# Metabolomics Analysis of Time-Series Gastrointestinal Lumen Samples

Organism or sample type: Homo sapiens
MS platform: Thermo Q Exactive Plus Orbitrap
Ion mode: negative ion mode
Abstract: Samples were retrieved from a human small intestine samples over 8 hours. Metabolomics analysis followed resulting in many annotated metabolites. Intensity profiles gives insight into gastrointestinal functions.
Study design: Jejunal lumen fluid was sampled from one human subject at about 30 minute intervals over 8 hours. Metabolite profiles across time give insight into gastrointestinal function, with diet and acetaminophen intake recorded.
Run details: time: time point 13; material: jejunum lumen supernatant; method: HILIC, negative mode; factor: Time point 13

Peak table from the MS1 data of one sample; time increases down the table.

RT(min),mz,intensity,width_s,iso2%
8.95,517.187,2.8e5,3,-
8.95,367.103,2.6e5,5,39
8.95,75.007,2.5e5,7,-
8.95,215.032,2.5e5,2,-
8.95,205.034,2.4e5,38,-
8.95,516.203,1.9e5,3,-
8.96,553.225,5.4e5,3,5
8.96,100.932,2.5e5,2,-
8.96,350.087,1.1e5,29,-
8.97,214.047,5.5e5,3,-
8.97,337.077,4.5e5,3,-
8.97,487.102,2.0e5,2,-
8.98,556.163,1.9e5,3,-
8.99,202.082,7.1e5,4,-
8.99,377.084,5.9e5,9,-
8.99,101.023,5.6e5,4,-
8.99,221.065,5.6e5,9,-
8.99,75.007,2.2e5,2,-
8.99,143.033,1.9e5,5,-
8.99,73.028,1.3e5,4,-
8.99,179.010,1.1e5,9,-
8.99,683.224,3.9e5,4,9
8.99,477.145,2.5e5,7,-
8.99,307.066,2.4e5,3,-
8.99,544.198,2.2e5,3,-
8.99,491.160,1.8e5,5,-
8.99,133.049,1.8e5,13,-
8.99,97.028,1.2e5,4,-
8.99,96.778,9.9e4,7,-
9.01,455.100,2.4e5,8,-
9.01,75.007,2.4e5,2,-
9.01,273.978,1.8e5,12,-
9.01,246.108,1.5e5,2,-
9.01,417.161,1.0e5,3,-
9.01,179.047,9.5e4,14,-
9.02,163.023,2.5e5,39,-
9.02,379.081,2.2e5,9,-
9.02,553.273,2.0e5,2,-
9.02,295.066,1.5e5,12,-
9.02,318.130,1.3e5,4,-
9.02,87.007,1.3e5,43,-
9.02,179.012,1.1e5,9,-
9.02,89.023,5.0e5,3,-
9.02,112.984,3.7e5,4,-
9.04,100.932,2.4e5,8,-
9.04,132.866,1.7e5,21,-
9.04,251.076,1.7e5,4,-
9.04,401.129,1.3e5,3,-
9.04,179.010,9.7e4,5,-
9.04,461.150,2.6e5,3,-
9.04,269.087,2.2e5,3,-
9.04,508.203,2.0e5,3,-
9.04,119.033,1.4e5,9,-
9.04,345.140,1.0e5,3,-
9.05,89.023,5.3e5,3,-
9.05,165.039,5.0e5,5,-
9.05,75.007,2.1e5,8,-
9.05,325.113,1.5e5,3,-
9.06,101.023,4.1e5,5,-
9.07,263.076,5.6e5,5,-
9.07,323.097,4.1e5,25,-
9.07,209.065,3.0e5,35,-
9.07,529.225,2.1e5,2,-
9.07,453.209,1.3e5,2,-
9.07,191.044,1.1e5,6,-
9.07,191.005,1.0e5,4,-
9.07,112.984,3.8e5,4,-
9.09,517.189,1.4e5,2,-
9.09,311.097,1.6e5,20,-
9.10,332.145,1.7e5,3,-
9.11,273.120,2.8e5,3,-
9.12,357.103,1.5e5,3,-
9.12,259.104,1.2e5,3,-
9.12,318.129,1.1e5,3,-
9.12,274.104,1.1e5,3,-
9.12,356.156,4.6e5,2,-
9.13,131.045,4.9e5,3,-
9.13,311.037,3.0e5,3,11
9.13,191.004,1.3e5,2,-
9.14,247.093,3.5e5,3,-
9.14,317.054,1.3e5,3,-
9.14,473.199,2.1e5,3,-
9.14,232.093,1.8e5,2,-
9.14,259.043,1.7e5,13,-
9.15,149.044,4.9e5,20,-
9.15,89.023,3.9e5,3,-
9.15,535.188,1.4e5,5,-
9.15,405.100,1.4e5,4,-
9.15,389.130,1.1e5,5,-
9.15,379.103,1.1e5,11,-
9.15,419.177,9.4e4,2,-
9.16,343.123,2.2e5,4,-
9.17,216.098,3.3e5,3,-
9.17,246.108,3.1e5,3,-
9.17,259.012,1.9e5,2,-
9.17,459.134,5.9e5,3,-
9.17,327.092,2.6e5,32,-
9.17,535.151,2.4e5,2,-
9.17,380.058,1.2e5,3,-
9.17,447.134,1.2e5,3,-
9.17,335.059,1.0e5,3,-
9.18,609.187,5.2e5,3,-
9.18,290.069,1.4e5,3,-
9.18,276.119,1.2e5,3,-
9.19,482.236,2.5e5,3,-
9.19,258.181,1.4e5,3,-
9.19,71.012,1.0e5,3,-
9.19,101.023,2.8e5,3,-
9.19,377.084,2.0e5,4,29
9.20,89.023,3.8e5,3,-
9.21,331.125,2.1e5,3,-
9.22,191.101,1.7e5,9,-
9.22,191.004,1.7e5,2,-
9.22,229.082,1.3e5,4,-
9.22,233.077,4.1e5,3,-
9.22,222.043,1.4e5,4,-
9.23,394.145,1.1e5,3,-
9.23,304.114,9.3e4,4,-
9.24,247.093,6.6e5,3,-
9.25,203.066,6.8e5,5,-
9.25,397.145,1.1e5,4,-
9.25,185.055,3.2e5,4,-
9.25,299.135,2.5e5,3,-
9.25,191.007,2.3e5,11,-
9.25,131.033,2.0e5,6,-
9.25,85.028,9.7e4,19,-
9.26,385.098,4.2e5,7,-
9.26,401.129,3.2e5,2,-
9.26,370.172,3.2e5,5,-
9.26,395.129,1.2e5,3,-
9.26,355.123,9.7e4,3,-
9.27,316.125,1.2e5,2,-
9.28,89.023,4.7e5,6,-
9.28,345.140,1.8e5,3,-
9.28,113.023,2.2e5,11,-
9.29,232.093,6.2e5,3,-
9.29,303.130,2.0e5,3,-
9.29,131.045,1.9e5,3,-
9.29,246.108,1.8e5,3,-
9.30,101.023,2.9e5,15,-
9.30,191.101,2.1e5,2,-
9.30,131.033,1.9e5,5,-
9.30,365.107,1.1e5,9,-
9.31,244.166,1.3e5,3,-
9.31,274.103,3.5e5,3,-
9.31,133.013,2.3e5,27,-
9.32,202.082,4.4e5,3,-
9.32,697.201,2.2e5,3,24
9.32,168.980,1.1e5,5,-
9.32,549.400,1.1e5,3,-
9.33,539.137,7.6e5,3,34
9.33,236.022,4.0e5,4,-
9.33,61.020,3.1e5,3,-
9.33,137.291,3.0e5,3,-
9.33,100.932,2.2e5,22,-
9.33,683.224,2.1e5,3,-
9.33,61.130,2.0e5,3,-
9.33,137.295,1.6e5,3,-
9.33,65.013,1.3e5,99,-
9.33,87.007,1.2e5,65,-
9.33,545.150,5.7e5,8,-
9.33,275.088,5.7e5,3,-
9.34,189.050,2.3e5,3,-
9.34,188.066,1.8e5,3,-
9.34,386.128,1.2e5,4,-
9.35,331.983,5.5e5,30,-
9.35,639.219,3.1e5,4,16
9.37,89.023,3.9e5,10,-
9.37,191.101,1.9e5,5,-
9.37,233.149,1.1e5,3,-
9.37,251.114,1.1e5,6,-
9.38,132.029,6.3e5,6,-
9.38,446.188,3.4e5,3,-
9.38,503.209,1.8e5,2,-
9.38,91.058,1.5e5,5,-
9.38,259.043,1.1e5,4,-
9.38,307.114,1.0e5,12,-
9.39,233.077,5.6e5,3,-
9.40,607.208,7.6e5,2,9
9.40,308.098,2.6e5,15,-
9.40,551.200,2.0e5,2,-
9.40,267.011,1.6e5,3,-
9.40,134.041,1.6e5,11,-
9.40,451.121,1.3e5,2,-
9.40,91.058,1.3e5,9,-
9.40,95.779,1.1e5,27,-
9.41,161.055,5.5e5,3,-
9.41,112.984,3.5e5,11,-
9.41,385.123,3.3e5,26,-
9.41,96.968,2.8e5,1,-
9.41,513.120,1.1e5,2,-
9.41,424.156,9.6e4,2,-
9.42,262.103,1.1e5,5,-
9.43,191.041,1.2e5,17,-
9.43,297.021,1.0e5,3,-
9.44,695.224,7.3e5,2,6
9.44,191.019,6.0e5,19,-
9.44,61.019,3.5e5,2,-
9.44,191.004,2.0e5,2,-
9.44,539.137,1.9e5,2,26
